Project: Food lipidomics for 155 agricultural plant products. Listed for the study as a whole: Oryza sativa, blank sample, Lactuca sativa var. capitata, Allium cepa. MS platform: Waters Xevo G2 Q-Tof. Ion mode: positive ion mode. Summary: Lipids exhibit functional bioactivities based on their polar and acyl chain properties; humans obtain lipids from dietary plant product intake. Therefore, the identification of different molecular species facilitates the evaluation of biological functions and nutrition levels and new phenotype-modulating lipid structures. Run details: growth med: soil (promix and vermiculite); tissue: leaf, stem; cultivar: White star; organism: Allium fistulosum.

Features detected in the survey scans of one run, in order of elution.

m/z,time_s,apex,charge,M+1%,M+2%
170.129,842,6.4e2,-,-,-
129.100,842,2.8e2,-,-,-
182.987,843,5.5e2,-,-,-
118.085,844,6.6e2,-,-,-
103.957,844,3.6e2,-,-,-
190.954,844,5.6e2,-,-,-
105.952,845,4.7e2,-,-,-
171.147,846,4.3e2,-,-,-
188.960,846,6.4e2,-,-,-
170.125,846,4.0e2,-,-,-
196.998,846,3.3e2,-,-,-
147.931,847,7.5e2,-,-,-
190.958,847,6.4e2,-,-,-
197.005,847,5.3e2,-,-,-
171.134,849,4.1e2,-,-,-
170.133,849,2.9e2,-,-,-
103.957,849,4.7e2,-,-,-
149.934,850,7.6e2,-,-,-
197.004,851,3.5e2,-,-,-
118.086,851,4.7e2,-,-,-
182.985,852,3.1e2,-,-,-
196.999,853,2.9e2,-,-,-
258.119,853,2.9e2,-,-,-
170.128,854,5.7e2,-,-,-
129.103,856,3.3e2,-,-,-
103.953,856,3.0e2,-,-,-
118.085,857,5.4e2,-,-,-
171.151,858,3.4e2,-,-,-
170.129,859,5.7e2,-,-,-
391.289,861,3.8e2,-,-,-
171.142,862,3.7e2,-,-,-
190.959,863,6.3e2,-,-,-
196.999,863,5.2e2,-,-,-
219.171,863,3.8e2,-,-,-
170.133,865,5.5e2,-,-,-
118.090,865,5.1e2,-,-,-
149.022,865,2.8e2,-,-,-
103.956,866,4.9e2,-,-,-
197.005,867,3.5e2,-,-,-
170.129,868,4.0e2,-,-,-
